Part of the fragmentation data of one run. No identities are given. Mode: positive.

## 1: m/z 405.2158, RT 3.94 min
| m/z | rel. int. |
|---|---|
| 387.1980 | 100 |
| 245.1473 | 82 |
| 339.1060 | 72 |
| 356.1020 | 67 |
| 227.1225 | 65 |
| 367.2049 | 55 |
| 364.8431 | 55 |
| 403.2034 | 52 |
| 217.1076 | 50 |
| 231.1229 | 50 |
| 326.1235 | 49 |
| 95.0924 | 42 |
| 254.0156 | 41 |
| 341.2362 | 41 |

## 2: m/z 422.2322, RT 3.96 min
| m/z | rel. int. |
|---|---|
| 213.1104 | 100 |
| 157.0845 | 89 |
| 209.0782 | 84 |
| 369.1807 | 83 |
| 243.1198 | 70 |
| 388.2015 | 66 |
| 253.1291 | 60 |
| 390.6644 | 59 |
| 230.9355 | 58 |
| 385.2137 | 58 |
| 405.3496 | 58 |
| 217.1458 | 57 |
| 405.1576 | 57 |
| 169.0801 | 55 |

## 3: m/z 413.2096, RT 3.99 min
| m/z | rel. int. |
|---|---|
| 319.2315 | 100 |
| 252.1211 | 96 |
| 247.0710 | 85 |
| 395.1524 | 81 |
| 161.9982 | 72 |
| 226.1123 | 72 |
| 192.1430 | 69 |
| 239.1241 | 69 |
| 398.2289 | 68 |
| 128.1132 | 67 |
| 221.1507 | 67 |
| 275.1325 | 61 |
| 284.2047 | 61 |
| 215.0502 | 57 |

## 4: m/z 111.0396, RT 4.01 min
| m/z | rel. int. |
|---|---|
| 98.5131 | 100 |
| 99.5358 | 77 |
| 107.5178 | 48 |
| 88.0234 | 41 |
| 87.0006 | 37 |

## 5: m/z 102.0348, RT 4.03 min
| m/z | rel. int. |
|---|---|
| 79.0192 | 100 |
| 87.8501 | 19 |
| 94.4770 | 18 |

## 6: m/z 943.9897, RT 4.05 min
| m/z | rel. int. |
|---|---|
| 943.9908 | 100 |
| 434.1859 | 39 |
| 882.1042 | 36 |
| 544.6646 | 34 |
| 177.0984 | 31 |
| 199.0854 | 31 |
| 472.2625 | 30 |
| 786.2592 | 30 |
| 255.1384 | 29 |
| 238.0833 | 28 |
| 461.1525 | 28 |
| 616.5090 | 28 |
| 621.3705 | 28 |
| 549.2021 | 28 |

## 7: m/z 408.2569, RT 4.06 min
| m/z | rel. int. |
|---|---|
| 191.1084 | 100 |
| 373.2206 | 74 |
| 366.8736 | 65 |
| 293.1403 | 57 |
| 401.1781 | 47 |
| 168.0710 | 47 |
| 187.1145 | 46 |
| 213.1016 | 46 |
| 169.1396 | 43 |
| 125.0937 | 42 |
| 268.0857 | 42 |
| 227.1269 | 40 |
| 266.1104 | 39 |
| 237.1579 | 37 |

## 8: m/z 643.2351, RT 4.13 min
| m/z | rel. int. |
|---|---|
| 417.1505 | 100 |
| 475.8937 | 57 |
| 599.1981 | 48 |
| 263.0835 | 46 |
| 505.0444 | 42 |
| 623.3837 | 42 |
| 191.0735 | 41 |
| 150.1417 | 39 |
| 478.3036 | 39 |
| 640.3153 | 39 |
| 168.0709 | 38 |
| 175.0750 | 38 |
| 535.3513 | 38 |
| 321.1060 | 37 |

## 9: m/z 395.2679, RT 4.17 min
| m/z | rel. int. |
|---|---|
| 118.0870 | 100 |
| 377.2225 | 24 |
| 337.1102 | 24 |
| 122.0925 | 19 |
| 393.1818 | 18 |
| 193.1060 | 17 |
| 339.2158 | 17 |
| 341.2399 | 17 |
| 191.1359 | 16 |
| 293.1315 | 16 |
| 379.2329 | 16 |
| 242.9854 | 16 |
| 109.1441 | 15 |
| 278.1880 | 13 |

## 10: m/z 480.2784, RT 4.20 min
| m/z | rel. int. |
|---|---|
| 275.1477 | 100 |
| 227.1298 | 67 |
| 215.0591 | 61 |
| 218.1457 | 61 |
| 155.0901 | 60 |
| 343.9996 | 51 |
| 209.1127 | 50 |
| 460.0729 | 48 |
| 449.2851 | 47 |
| 279.1270 | 46 |
| 171.0842 | 45 |
| 235.1020 | 45 |
| 427.2136 | 44 |
| 240.1798 | 42 |

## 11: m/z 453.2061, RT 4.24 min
| m/z | rel. int. |
|---|---|
| 453.2117 | 100 |
| 451.2676 | 60 |
| 215.0327 | 39 |
| 181.1530 | 34 |
| 231.1409 | 34 |
| 291.1605 | 33 |
| 293.1656 | 32 |
| 267.1651 | 30 |
| 155.0876 | 29 |
| 254.1484 | 29 |
| 335.1600 | 29 |
| 416.2360 | 29 |
| 155.0702 | 27 |
| 451.2052 | 27 |

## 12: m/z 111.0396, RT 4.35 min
| m/z | rel. int. |
|---|---|
| 79.0228 | 100 |
| 97.0338 | 81 |
| 100.0323 | 75 |
| 87.0040 | 67 |
| 96.0096 | 60 |
| 88.0216 | 55 |
| 105.0137 | 41 |
| 103.9713 | 15 |
| 93.0084 | 13 |

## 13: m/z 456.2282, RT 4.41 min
| m/z | rel. int. |
|---|---|
| 239.1246 | 100 |
| 456.2264 | 54 |
| 267.1180 | 29 |
| 211.0942 | 16 |
| 171.1050 | 11 |
| 268.1290 | 10 |
| 376.0651 | 10 |
| 167.1085 | 10 |
| 444.0503 | 10 |
| 262.1977 | 10 |
| 441.1938 | 9 |
| 107.0772 | 9 |
| 248.1316 | 9 |
| 212.1016 | 9 |

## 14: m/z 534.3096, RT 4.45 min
| m/z | rel. int. |
|---|---|
| 225.1717 | 100 |
| 350.0542 | 86 |
| 167.1033 | 84 |
| 292.1758 | 83 |
| 345.2173 | 83 |
| 534.3146 | 82 |
| 213.1102 | 81 |
| 235.0897 | 78 |
| 531.2976 | 78 |
| 201.1269 | 74 |
| 280.2041 | 73 |
| 531.4947 | 73 |
| 270.0813 | 71 |
| 381.1941 | 71 |

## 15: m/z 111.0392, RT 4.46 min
| m/z | rel. int. |
|---|---|
| 98.5119 | 100 |
| 90.5101 | 57 |
| 90.5271 | 51 |
| 97.0280 | 44 |
| 81.5215 | 20 |

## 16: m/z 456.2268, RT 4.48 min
| m/z | rel. int. |
|---|---|
| 456.2305 | 100 |
| 299.1521 | 35 |
| 211.0951 | 32 |
| 285.1136 | 28 |
| 209.1155 | 28 |
| 191.0258 | 27 |
| 247.1616 | 27 |
| 327.1328 | 26 |
| 149.0961 | 25 |
| 267.1261 | 25 |
| 423.2697 | 25 |
| 235.1384 | 22 |
| 166.0180 | 21 |
| 215.1493 | 19 |

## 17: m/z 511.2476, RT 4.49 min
| m/z | rel. int. |
|---|---|
| 511.2458 | 100 |
| 168.1095 | 52 |
| 276.1028 | 48 |
| 477.1565 | 47 |
| 428.7021 | 46 |
| 267.1327 | 45 |
| 374.0898 | 44 |
| 169.0439 | 43 |
| 480.2315 | 42 |
| 497.2033 | 40 |
| 323.1648 | 39 |
| 167.0673 | 37 |
| 224.9778 | 37 |
| 227.1238 | 37 |

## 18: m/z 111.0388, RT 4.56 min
| m/z | rel. int. |
|---|---|
| 88.0216 | 100 |
| 99.0130 | 96 |
| 100.0323 | 74 |
| 87.0061 | 72 |
| 111.0401 | 68 |
| 87.9041 | 26 |

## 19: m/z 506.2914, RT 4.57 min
| m/z | rel. int. |
|---|---|
| 227.1273 | 100 |
| 228.1317 | 71 |
| 471.2587 | 54 |
| 267.1848 | 47 |
| 365.1698 | 45 |
| 241.1112 | 43 |
| 283.1603 | 43 |
| 463.1911 | 41 |
| 341.1922 | 40 |
| 201.1524 | 39 |
| 473.2610 | 39 |
| 197.1492 | 38 |
| 257.1205 | 37 |
| 332.1863 | 37 |

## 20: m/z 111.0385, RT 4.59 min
| m/z | rel. int. |
|---|---|
| 98.5143 | 100 |
| 81.5215 | 69 |
| 99.9329 | 68 |
| 90.5271 | 66 |
| 90.0096 | 65 |
| 108.5219 | 63 |
| 99.5319 | 58 |
| 87.0043 | 56 |
| 99.1594 | 17 |

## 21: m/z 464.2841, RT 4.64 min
| m/z | rel. int. |
|---|---|
| 259.1527 | 100 |
| 430.2494 | 89 |
| 227.1224 | 63 |
| 245.1380 | 61 |
| 429.2381 | 61 |
| 135.0817 | 58 |
| 183.1007 | 57 |
| 125.0914 | 54 |
| 350.9586 | 54 |
| 408.6623 | 54 |
| 272.1664 | 52 |
| 126.0984 | 51 |
| 218.1368 | 51 |
| 410.2271 | 50 |

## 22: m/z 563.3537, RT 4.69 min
| m/z | rel. int. |
|---|---|
| 563.3495 | 100 |
| 153.0175 | 78 |
| 507.5583 | 77 |
| 337.1684 | 75 |
| 401.2257 | 74 |
| 177.0084 | 72 |
| 561.3507 | 70 |
| 365.2379 | 69 |
| 313.1691 | 65 |
| 353.2527 | 62 |
| 233.1187 | 59 |
| 534.3537 | 59 |
| 519.0023 | 58 |
| 203.0911 | 57 |

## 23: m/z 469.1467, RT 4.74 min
| m/z | rel. int. |
|---|---|
| 469.1515 | 100 |
| 181.0141 | 43 |
| 121.1564 | 38 |
| 399.2504 | 36 |
| 234.1095 | 35 |
| 449.2846 | 34 |
| 267.1594 | 32 |
| 449.7027 | 31 |
| 144.0925 | 31 |
| 175.1068 | 30 |
| 344.2985 | 30 |
| 413.2609 | 30 |
| 307.1478 | 30 |
| 437.2486 | 30 |

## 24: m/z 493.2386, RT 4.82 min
| m/z | rel. int. |
|---|---|
| 493.2378 | 100 |
| 273.8644 | 69 |
| 166.0590 | 64 |
| 112.0878 | 58 |
| 296.1854 | 58 |
| 288.9227 | 54 |
| 218.0340 | 51 |
| 192.9568 | 50 |
| 455.3391 | 49 |
| 223.1774 | 45 |
| 309.1190 | 45 |
| 477.2905 | 45 |
| 343.1224 | 44 |
| 385.1515 | 44 |

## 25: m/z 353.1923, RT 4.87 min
| m/z | rel. int. |
|---|---|
| 353.1883 | 100 |
| 265.1577 | 42 |
| 184.1297 | 39 |
| 181.0193 | 38 |
| 300.1605 | 37 |
| 181.1236 | 32 |
| 296.1512 | 29 |
| 141.1250 | 28 |
| 242.1989 | 28 |
| 265.0930 | 27 |
| 229.1957 | 27 |
| 310.0390 | 27 |
| 245.1842 | 26 |
| 351.2082 | 26 |

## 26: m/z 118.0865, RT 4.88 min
| m/z | rel. int. |
|---|---|
| 118.0864 | 100 |
| 118.0648 | 26 |
| 118.0065 | 19 |
| 118.4561 | 7 |

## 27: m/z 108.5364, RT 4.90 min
| m/z | rel. int. |
|---|---|
| 96.0098 | 100 |
| 105.0157 | 44 |

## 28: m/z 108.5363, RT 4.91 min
| m/z | rel. int. |
|---|---|
| 87.0043 | 100 |
| 96.0115 | 90 |
| 98.0145 | 31 |

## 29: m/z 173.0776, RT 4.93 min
| m/z | rel. int. |
|---|---|
| 114.0898 | 100 |
| 173.0792 | 86 |
| 131.9281 | 50 |
| 88.0085 | 41 |
| 130.0601 | 25 |
| 169.0853 | 11 |
| 129.0984 | 5 |

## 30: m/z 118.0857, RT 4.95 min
| m/z | rel. int. |
|---|---|
| 118.0862 | 100 |

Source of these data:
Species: Homo sapiens
Mass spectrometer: maXis
Treatment: common beauty products applied
Material: skin swab, Face
Time: week 5.5
Clinical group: healthy
Method: C18 positive ESI, maXis Q-TOF
Study: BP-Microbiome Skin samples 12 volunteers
